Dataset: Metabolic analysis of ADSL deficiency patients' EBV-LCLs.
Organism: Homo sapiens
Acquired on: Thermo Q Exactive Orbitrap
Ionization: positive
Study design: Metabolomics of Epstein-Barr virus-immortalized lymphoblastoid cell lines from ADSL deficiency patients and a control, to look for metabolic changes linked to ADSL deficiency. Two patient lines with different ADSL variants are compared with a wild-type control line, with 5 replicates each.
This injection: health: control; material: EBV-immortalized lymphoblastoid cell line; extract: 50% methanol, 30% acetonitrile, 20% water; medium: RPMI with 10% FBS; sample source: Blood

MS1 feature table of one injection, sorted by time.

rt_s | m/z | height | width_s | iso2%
17 | 101.068 | 8.3e4 | 14 | -
26 | 139.050 | 1.3e5 | 18 | -
28 | 98.984 | 3.1e5 | 8 | -
28 | 103.955 | 1.3e5 | 66 | -
34 | 212.085 | 1.1e5 | 30 | -
34 | 101.068 | 8.2e4 | 47 | -
36 | 173.081 | 7.9e4 | 20 | -
37 | 98.984 | 3.1e5 | 10 | -
38 | 139.050 | 1.4e5 | 27 | -
41 | 233.915 | 2.4e5 | 68 | -
46 | 145.986 | 2.2e5 | 70 | -
55 | 147.984 | 1.0e5 | 67 | -
57 | 141.114 | 8.6e5 | 29 | -
57 | 212.085 | 1.2e5 | 44 | -
60 | 235.913 | 2.0e5 | 65 | -
60 | 212.106 | 1.1e5 | 17 | -
60 | 188.027 | 8.8e4 | 51 | -
60 | 101.075 | 8.6e4 | 20 | -
66 | 139.050 | 1.2e5 | 18 | -
66 | 102.068 | 9.6e4 | 25 | -
67 | 141.114 | 8.1e5 | 10 | -
70 | 212.085 | 1.6e5 | 18 | -
70 | 342.202 | 1.6e5 | 5 | -
70 | 315.158 | 7.9e4 | 53 | -
72 | 577.518 | 3.5e5 | 6 | -
72 | 339.289 | 2.8e5 | 5 | -
74 | 814.559 | 8.9e5 | 9 | -
74 | 627.534 | 6.9e5 | 9 | -
74 | 816.575 | 5.6e5 | 6 | -
74 | 887.563 | 3.9e5 | 8 | -
74 | 864.575 | 2.2e5 | 5 | -
75 | 762.529 | 8.0e5 | 7 | -
75 | 812.542 | 4.9e5 | 8 | -
75 | 880.589 | 3.8e5 | 7 | -
75 | 444.299 | 3.8e5 | 7 | -
75 | 629.550 | 3.2e5 | 6 | -
75 | 878.572 | 3.1e5 | 5 | -
75 | 620.403 | 2.9e5 | 7 | -
75 | 854.573 | 2.6e5 | 10 | -
75 | 664.430 | 1.8e5 | 7 | -
76 | 488.325 | 8.3e5 | 7 | -
76 | 663.453 | 7.1e5 | 9 | -
76 | 504.320 | 6.1e5 | 9 | -
76 | 87.623 | 5.3e5 | 10 | -
76 | 416.268 | 5.3e5 | 9 | -
76 | 538.520 | 4.8e5 | 7 | -
76 | 532.351 | 4.7e5 | 6 | -
76 | 540.447 | 3.7e5 | 5 | -
76 | 856.583 | 3.6e5 | 11 | -
76 | 380.337 | 3.3e5 | 31 | -
76 | 576.377 | 3.2e5 | 9 | -
76 | 496.421 | 2.8e5 | 11 | -
76 | 81.617 | 1.8e5 | 10 | -
78 | 858.600 | 9.3e5 | 9 | -
78 | 822.599 | 8.9e5 | 11 | -
78 | 460.294 | 8.3e5 | 9 | -
78 | 716.522 | 7.7e5 | 16 | -
78 | 824.614 | 7.4e5 | 16 | -
78 | 702.541 | 6.7e5 | 12 | -
78 | 864.647 | 6.4e5 | 16 | -
78 | 820.583 | 6.0e5 | 15 | -
78 | 842.660 | 5.9e5 | 12 | -
78 | 700.572 | 5.2e5 | 11 | -
78 | 748.614 | 4.7e5 | 23 | -
78 | 827.633 | 4.7e5 | 10 | -
78 | 87.509 | 4.6e5 | 17 | -
78 | 830.568 | 4.3e5 | 6 | -
78 | 866.660 | 4.0e5 | 24 | -
78 | 764.557 | 3.6e5 | 15 | -
78 | 742.573 | 3.5e5 | 20 | -
78 | 592.372 | 3.3e5 | 10 | -
78 | 730.572 | 3.2e5 | 16 | -
78 | 805.556 | 3.1e5 | 17 | -
78 | 722.560 | 3.1e5 | 16 | -
78 | 422.326 | 3.0e5 | 26 | -
78 | 846.598 | 3.0e5 | 5 | -
78 | 336.311 | 3.0e5 | 5 | -
78 | 886.631 | 2.3e5 | 6 | -
78 | 86.951 | 1.7e5 | 9 | -
78 | 714.542 | 1.4e5 | 9 | -
78 | 636.398 | 1.4e5 | 7 | -
78 | 850.630 | 1.3e5 | 6 | -
79 | 764.522 | 8.9e5 | 12 | -
79 | 754.536 | 8.3e5 | 44 | -
79 | 740.522 | 5.5e5 | 12 | -
79 | 664.460 | 5.2e5 | 12 | -
79 | 771.607 | 4.8e5 | 17 | -
79 | 468.390 | 4.2e5 | 27 | -
79 | 417.285 | 4.1e5 | 12 | -
79 | 548.347 | 4.1e5 | 9 | -
79 | 620.436 | 4.0e5 | 16 | -
79 | 811.666 | 3.9e5 | 25 | -
79 | 738.431 | 3.9e5 | 9 | -
79 | 87.735 | 3.8e5 | 16 | -
79 | 694.404 | 3.8e5 | 8 | -
79 | 728.557 | 3.5e5 | 6 | -
79 | 556.441 | 3.4e5 | 12 | -
79 | 90.066 | 3.4e5 | 9 | -
79 | 848.615 | 3.1e5 | 8 | -
79 | 494.347 | 3.0e5 | 14 | -
79 | 722.506 | 2.7e5 | 10 | -
79 | 818.568 | 2.3e5 | 21 | -
79 | 90.065 | 1.8e5 | 10 | -
79 | 78.615 | 1.1e5 | 7 | -
79 | 92.733 | 1.0e5 | 6 | -
80 | 87.624 | 8.7e5 | 15 | -
80 | 728.521 | 8.6e5 | 15 | -
80 | 502.374 | 7.3e5 | 12 | -
80 | 690.542 | 7.1e5 | 19 | -
80 | 87.511 | 6.9e5 | 16 | -
80 | 562.325 | 6.9e5 | 9 | -
80 | 790.535 | 6.8e5 | 9 | -
80 | 650.375 | 6.3e5 | 8 | -
80 | 742.537 | 6.2e5 | 12 | -
80 | 413.266 | 5.5e5 | 11 | -
80 | 518.299 | 4.4e5 | 9 | -
80 | 84.732 | 3.4e5 | 11 | -
80 | 87.176 | 3.2e5 | 9 | -
80 | 81.618 | 3.2e5 | 15 | -
80 | 778.536 | 3.0e5 | 23 | -
80 | 752.517 | 2.9e5 | 12 | -
80 | 678.478 | 2.6e5 | 10 | -
80 | 82.951 | 2.4e5 | 8 | -
80 | 819.572 | 2.0e5 | 7 | -
80 | 90.290 | 1.9e5 | 11 | -
80 | 89.842 | 1.8e5 | 11 | -
80 | 87.174 | 1.5e5 | 14 | -
80 | 739.544 | 1.5e5 | 7 | -
80 | 857.586 | 1.4e5 | 12 | -
80 | 600.468 | 1.4e5 | 9 | -
80 | 658.509 | 1.4e5 | 9 | -
81 | 799.603 | 9.3e5 | 15 | -
81 | 606.351 | 8.4e5 | 11 | -
81 | 826.629 | 8.0e5 | 16 | -
81 | 822.634 | 7.6e5 | 16 | -
81 | 692.522 | 7.3e5 | 16 | -
81 | 546.400 | 7.0e5 | 10 | -
81 | 305.159 | 6.5e5 | 10 | -
81 | 532.384 | 6.0e5 | 11 | -
81 | 664.526 | 5.8e5 | 12 | -
81 | 322.186 | 5.4e5 | 16 | -
81 | 84.285 | 5.3e5 | 16 | -
81 | 482.405 | 4.9e5 | 22 | -
81 | 803.632 | 4.8e5 | 15 | -
81 | 327.141 | 4.8e5 | 9 | -
81 | 81.506 | 4.6e5 | 14 | -
81 | 825.618 | 4.6e5 | 12 | -
81 | 190.145 | 4.3e5 | 15 | -
81 | 702.505 | 4.2e5 | 11 | -
81 | 78.504 | 3.9e5 | 14 | -
81 | 786.674 | 3.8e5 | 19 | -
81 | 512.416 | 3.8e5 | 22 | -
81 | 634.451 | 3.7e5 | 12 | -
81 | 81.504 | 3.1e5 | 12 | -
81 | 570.457 | 3.0e5 | 9 | -
81 | 614.483 | 2.9e5 | 7 | -
81 | 89.841 | 1.4e5 | 11 | -
82 | 745.593 | 9.2e5 | 20 | -
82 | 434.311 | 9.2e5 | 14 | -
82 | 458.348 | 7.4e5 | 16 | -
82 | 81.393 | 6.8e5 | 18 | -
82 | 590.426 | 6.5e5 | 9 | -
82 | 190.050 | 6.2e5 | 12 | -
82 | 689.559 | 5.8e5 | 15 | -
82 | 841.649 | 5.7e5 | 19 | -
82 | 184.073 | 5.7e5 | 17 | -
82 | 804.551 | 5.1e5 | 20 | -
82 | 403.232 | 5.0e5 | 12 | -
82 | 78.174 | 4.1e5 | 12 | -
82 | 488.358 | 4.0e5 | 15 | -
82 | 817.646 | 3.9e5 | 20 | -
82 | 84.283 | 3.7e5 | 19 | -
82 | 690.507 | 3.4e5 | 12 | -
82 | 370.295 | 3.1e5 | 11 | -
82 | 708.488 | 2.7e5 | 7 | -
82 | 87.733 | 2.7e5 | 15 | -
82 | 84.730 | 2.3e5 | 12 | -
82 | 78.502 | 2.2e5 | 15 | -
84 | 770.603 | 8.7e5 | 19 | -
84 | 773.624 | 6.3e5 | 17 | -
84 | 576.410 | 4.3e5 | 10 | -
84 | 738.542 | 4.2e5 | 23 | -
84 | 129.018 | 4.2e5 | 7 | -
84 | 444.332 | 3.6e5 | 7 | -
84 | 729.524 | 3.5e5 | 19 | -
84 | 785.649 | 3.5e5 | 11 | -
84 | 570.421 | 3.3e5 | 11 | -
84 | 78.173 | 2.8e5 | 15 | -
84 | 759.631 | 2.8e5 | 14 | -
84 | 760.696 | 2.7e5 | 9 | -
84 | 831.572 | 2.5e5 | 10 | -
84 | 740.554 | 2.2e5 | 11 | -
85 | 731.606 | 9.3e5 | 21 | -
85 | 606.371 | 6.5e5 | 13 | -
85 | 185.081 | 5.3e5 | 12 | -
85 | 526.431 | 5.2e5 | 16 | -
85 | 267.172 | 5.2e5 | 7 | -
85 | 311.185 | 4.5e5 | 9 | -
85 | 464.285 | 4.5e5 | 11 | -
85 | 98.984 | 4.1e5 | 75 | -
